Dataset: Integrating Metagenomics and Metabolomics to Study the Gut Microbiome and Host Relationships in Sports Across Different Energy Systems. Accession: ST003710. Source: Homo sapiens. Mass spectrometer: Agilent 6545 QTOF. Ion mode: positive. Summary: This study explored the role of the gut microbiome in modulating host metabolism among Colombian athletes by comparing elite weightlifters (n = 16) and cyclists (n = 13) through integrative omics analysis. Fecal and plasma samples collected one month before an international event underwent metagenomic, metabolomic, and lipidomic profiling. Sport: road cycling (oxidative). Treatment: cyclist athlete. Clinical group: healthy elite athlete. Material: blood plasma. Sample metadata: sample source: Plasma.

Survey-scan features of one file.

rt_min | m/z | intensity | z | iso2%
16.11 | 828.553 | 8.1e4 | 1 | -
16.11 | 804.554 | 4.4e4 | 1 | -
16.11 | 725.558 | 3.9e4 | - | -
16.11 | 830.567 | 3.6e4 | 1 | -
16.11 | 792.591 | 2.7e4 | 1 | -
16.13 | 832.586 | 8.1e4 | 1 | -
16.13 | 796.527 | 7.2e4 | 1 | -
16.13 | 796.586 | 3.2e4 | 1 | 26
16.13 | 796.617 | 2.5e4 | 1 | 24
16.13 | 816.590 | 1.3e4 | 1 | -
16.13 | 809.650 | 1.2e4 | - | -
16.13 | 822.542 | 1.2e4 | 1 | -
16.13 | 575.467 | 9.2e3 | 1 | -
16.14 | 758.576 | 1.5e6 | 1 | -
16.14 | 810.602 | 2.7e5 | - | -
16.14 | 812.614 | 6.0e4 | - | -
16.14 | 812.670 | 1.7e4 | - | -
16.14 | 820.618 | 1.0e4 | - | -
16.16 | 784.647 | 4.9e4 | - | -
16.18 | 759.652 | 1.0e5 | - | -
16.18 | 772.618 | 1.2e4 | - | -
16.21 | 813.684 | 1.9e4 | - | -
16.21 | 696.652 | 1.3e4 | 1 | 19
16.24 | 281.248 | 2.9e4 | - | -
16.24 | 563.429 | 1.9e4 | 1 | -
16.26 | 310.311 | 1.8e4 | 1 | -
16.26 | 381.301 | 1.1e4 | - | -
16.28 | 518.371 | 1.6e4 | 1 | -
16.29 | 787.664 | 1.8e4 | - | -
16.29 | 838.632 | 1.1e4 | - | -
16.29 | 601.440 | 9.6e3 | 2 | -
16.29 | 523.436 | 9.5e3 | 1 | -
16.34 | 579.427 | 1.3e4 | 2 | -
16.36 | 788.668 | 9.2e3 | - | -
16.39 | 557.414 | 1.8e4 | 2 | -
16.41 | 772.588 | 2.5e4 | - | -
16.41 | 731.543 | 1.5e4 | - | -
16.44 | 535.401 | 1.3e4 | 2 | -
16.47 | 494.567 | 1.3e4 | 1 | -
16.47 | 513.388 | 9.3e3 | 2 | -
16.49 | 336.327 | 1.6e4 | - | -
16.49 | 647.514 | 1.2e4 | 1 | -
16.49 | 523.437 | 1.1e4 | 1 | -
16.51 | 730.540 | 3.0e4 | - | -
16.51 | 495.405 | 9.5e3 | - | -
16.52 | 406.330 | 1.3e4 | 1 | -
16.52 | 341.306 | 1.1e4 | - | -
16.54 | 640.589 | 4.0e4 | 1 | 11
16.54 | 577.484 | 1.2e4 | 1 | -
16.54 | 340.358 | 1.2e4 | 1 | -
16.57 | 760.586 | 7.5e5 | 1 | 9
16.59 | 531.409 | 2.2e4 | 1 | 12
16.59 | 666.604 | 1.4e4 | 1 | -
16.59 | 563.429 | 1.3e4 | 1 | -
16.59 | 484.343 | 1.0e4 | 1 | -
16.61 | 416.353 | 1.5e4 | - | -
16.61 | 610.579 | 1.1e4 | 1 | -
16.62 | 628.195 | 1.8e4 | 1 | 45
16.62 | 371.102 | 1.1e4 | - | -
16.66 | 773.591 | 1.2e4 | - | -
16.67 | 366.374 | 1.4e4 | 1 | -
16.67 | 832.634 | 1.2e4 | 1 | -
16.69 | 746.571 | 1.4e4 | - | -
16.69 | 419.316 | 1.2e4 | 1 | -
16.72 | 789.619 | 2.3e4 | - | -
16.76 | 729.592 | 4.6e4 | 1 | -
16.79 | 684.204 | 9.7e3 | 1 | -
16.80 | 836.616 | 2.0e4 | - | -
16.80 | 787.666 | 2.0e4 | - | -
16.80 | 700.558 | 1.2e4 | - | -
16.82 | 568.430 | 3.2e4 | 1 | -
16.84 | 656.532 | 1.5e4 | 1 | -
16.89 | 612.507 | 1.9e4 | 1 | -
16.89 | 814.628 | 1.1e4 | 1 | -
16.89 | 281.248 | 1.1e4 | - | -
16.90 | 680.482 | 3.4e4 | 1 | 13
16.90 | 407.389 | 1.2e4 | - | -
16.92 | 1072.309 | 3.1e4 | - | -
16.92 | 568.479 | 1.7e4 | 1 | -
16.92 | 591.460 | 9.8e3 | 1 | -
16.94 | 663.456 | 2.5e5 | 1 | -
16.94 | 1073.310 | 3.4e4 | 1 | -
16.94 | 764.542 | 2.0e4 | 1 | -
16.94 | 366.374 | 1.2e4 | 1 | -
16.95 | 880.478 | 2.2e4 | - | -
16.95 | 524.453 | 1.7e4 | 1 | -
16.95 | 401.342 | 1.3e4 | - | -
16.95 | 708.513 | 9.8e3 | - | -
16.97 | 685.437 | 1.0e4 | - | -
16.99 | 480.427 | 1.5e4 | 1 | -
16.99 | 615.460 | 1.5e4 | 1 | -
16.99 | 593.478 | 1.3e4 | - | -
16.99 | 419.374 | 1.1e4 | - | -
16.99 | 547.436 | 9.7e3 | 1 | -
17.00 | 1076.307 | 1.2e4 | - | -
17.00 | 375.348 | 9.5e3 | - | -
17.02 | 881.481 | 1.4e4 | - | -
17.02 | 682.547 | 9.3e3 | 1 | -
17.04 | 673.529 | 1.7e4 | 1 | 13
17.04 | 270.316 | 1.3e4 | - | -
17.05 | 520.437 | 6.4e4 | 1 | 8
17.05 | 566.413 | 2.0e4 | 1 | 11
17.05 | 1075.308 | 2.0e4 | - | -
17.05 | 522.599 | 1.9e4 | 1 | -
17.05 | 638.521 | 1.5e4 | 1 | -
17.07 | 617.477 | 7.1e4 | 1 | -
17.07 | 595.495 | 5.5e4 | 1 | 11
17.07 | 577.484 | 4.8e4 | 1 | 16
17.07 | 559.473 | 1.1e4 | 1 | -
17.09 | 279.232 | 1.3e4 | 1 | -
17.09 | 594.495 | 1.3e4 | - | -
17.10 | 584.264 | 3.9e5 | - | -
17.10 | 585.270 | 3.1e5 | 1 | 6
17.10 | 299.140 | 2.5e5 | 1 | 2
17.10 | 581.240 | 3.5e4 | 1 | -
17.10 | 283.108 | 3.0e4 | 1 | -
17.10 | 286.131 | 2.3e4 | - | -
17.10 | 583.254 | 1.8e4 | - | -
17.10 | 607.253 | 1.6e4 | 1 | -
17.10 | 1042.687 | 1.4e4 | 1 | -
17.10 | 603.222 | 9.0e3 | 1 | -
17.12 | 610.185 | 4.4e4 | 1 | 45
17.12 | 550.468 | 1.4e4 | 1 | -
17.13 | 332.332 | 1.3e4 | - | -
17.13 | 506.441 | 1.3e4 | 1 | -
17.15 | 355.070 | 1.8e4 | - | -
17.17 | 768.592 | 1.0e5 | - | -
17.17 | 766.576 | 7.3e4 | 1 | -
17.17 | 575.467 | 2.0e4 | 1 | -
17.17 | 790.574 | 1.9e4 | 1 | -
17.17 | 828.553 | 1.5e4 | - | -
17.17 | 778.537 | 1.3e4 | 1 | -
17.17 | 802.538 | 1.2e4 | 1 | -
17.17 | 830.567 | 1.1e4 | 1 | -
17.17 | 837.621 | 1.1e4 | - | -
17.17 | 740.642 | 9.8e3 | 1 | -
17.17 | 523.437 | 9.0e3 | - | -
17.18 | 756.556 | 6.2e4 | 1 | -
17.18 | 818.606 | 1.3e4 | - | -
17.18 | 746.603 | 1.3e4 | - | -
17.20 | 758.653 | 1.1e5 | - | -
17.20 | 668.620 | 6.4e4 | 1 | 12
17.20 | 519.403 | 2.6e4 | - | -
17.22 | 429.089 | 1.6e4 | 1 | -
17.23 | 304.301 | 1.9e4 | - | -
17.25 | 758.223 | 5.5e5 | 1 | 58
17.25 | 298.348 | 2.4e4 | - | -
17.25 | 694.636 | 1.2e4 | 1 | -
17.25 | 634.454 | 1.0e4 | - | -
17.27 | 759.283 | 4.4e4 | - | -
17.27 | 882.491 | 1.1e4 | - | -
17.28 | 638.610 | 1.5e4 | 1 | -
17.28 | 690.564 | 9.4e3 | - | -
17.30 | 573.452 | 1.2e4 | 1 | -
17.32 | 908.240 | 4.4e4 | 1 | 79
17.32 | 776.233 | 1.2e4 | 1 | 70
17.33 | 689.561 | 2.1e4 | - | -
17.35 | 149.023 | 2.2e5 | 1 | -
17.35 | 121.051 | 2.0e4 | - | -
17.35 | 121.028 | 1.8e4 | - | -
17.35 | 391.285 | 1.7e4 | - | -
17.35 | 413.267 | 1.3e4 | - | -
17.35 | 167.034 | 1.1e4 | - | -
17.40 | 473.319 | 1.1e4 | - | -
17.43 | 547.521 | 1.3e4 | 1 | -
17.46 | 769.595 | 4.5e4 | - | -
17.51 | 339.382 | 2.9e4 | - | -
17.53 | 338.344 | 1.3e6 | 1 | 4
17.53 | 675.679 | 1.1e5 | 1 | 12
17.53 | 321.316 | 4.7e4 | 1 | -
17.53 | 303.306 | 1.4e4 | - | -
17.53 | 212.202 | 1.1e4 | - | -
17.53 | 226.217 | 9.9e3 | - | -
17.53 | 170.154 | 9.7e3 | - | -
17.53 | 254.249 | 9.2e3 | - | -
17.60 | 904.478 | 1.6e4 | 1 | -
17.63 | 459.304 | 4.6e4 | 1 | -
17.65 | 784.587 | 6.0e5 | 1 | -
17.66 | 786.602 | 4.0e5 | 1 | 17
17.66 | 758.643 | 9.5e4 | - | -
17.66 | 782.688 | 2.1e4 | - | -
17.68 | 743.580 | 1.6e4 | - | -
17.70 | 782.575 | 1.4e6 | - | -
17.71 | 702.214 | 1.1e4 | - | -
17.71 | 703.215 | 9.2e3 | 1 | -
17.73 | 742.576 | 3.2e4 | - | -
17.75 | 783.576 | 8.7e5 | - | -
17.75 | 536.166 | 2.0e5 | 1 | 34
17.75 | 503.108 | 4.1e4 | - | -
17.75 | 785.650 | 3.4e4 | - | -
17.75 | 281.052 | 3.1e4 | 1 | 18
17.75 | 504.109 | 2.2e4 | - | -
17.75 | 415.037 | 1.7e4 | 1 | 28
17.75 | 505.106 | 1.3e4 | 1 | 19
17.75 | 149.045 | 9.4e3 | - | -
17.76 | 804.553 | 1.5e5 | 1 | -
17.76 | 519.139 | 3.9e4 | 1 | 36
17.76 | 820.527 | 3.1e4 | 1 | -
17.76 | 770.604 | 2.6e4 | - | -
17.76 | 746.592 | 1.3e4 | - | -
17.79 | 797.619 | 1.1e4 | - | -
17.81 | 745.594 | 2.1e4 | - | -
17.83 | 772.619 | 1.3e4 | 1 | -
17.83 | 771.608 | 1.2e4 | - | -
17.84 | 619.492 | 1.9e4 | 1 | -
17.84 | 281.248 | 1.1e4 | 1 | -
17.86 | 794.607 | 7.0e4 | 1 | 34
17.86 | 744.590 | 4.1e4 | - | -
17.94 | 884.497 | 1.3e4 | 1 | 66
17.94 | 85.943 | 1.2e4 | - | -
17.94 | 860.498 | 9.2e3 | 1 | 86
17.99 | 478.330 | 1.2e4 | - | -
18.01 | 98.961 | 5.3e4 | - | -
18.01 | 75.946 | 2.6e4 | - | -
18.01 | 100.957 | 2.0e4 | 1 | -
18.01 | 57.935 | 1.1e4 | - | -
18.01 | 77.941 | 1.0e4 | - | -
18.08 | 116.972 | 9.4e3 | - | -
18.90 | 453.785 | 1.4e4 | - | -
19.03 | 71.929 | 3.6e4 | - | -
19.03 | 89.940 | 1.3e4 | - | -
19.44 | 88.932 | 3.9e4 | - | -
19.44 | 70.942 | 1.6e4 | - | -
19.48 | 105.935 | 2.5e4 | - | -
19.48 | 55.935 | 1.7e4 | - | -
19.48 | 113.964 | 1.6e4 | - | -
19.49 | 99.948 | 1.1e5 | - | -
19.51 | 72.937 | 2.5e5 | 1 | -
19.51 | 106.942 | 1.2e4 | - | -
19.53 | 190.872 | 1.2e4 | - | -
19.54 | 90.948 | 6.2e4 | - | -
19.54 | 73.945 | 3.4e4 | - | -
19.54 | 246.862 | 1.3e4 | - | -
19.56 | 81.938 | 3.5e4 | - | -
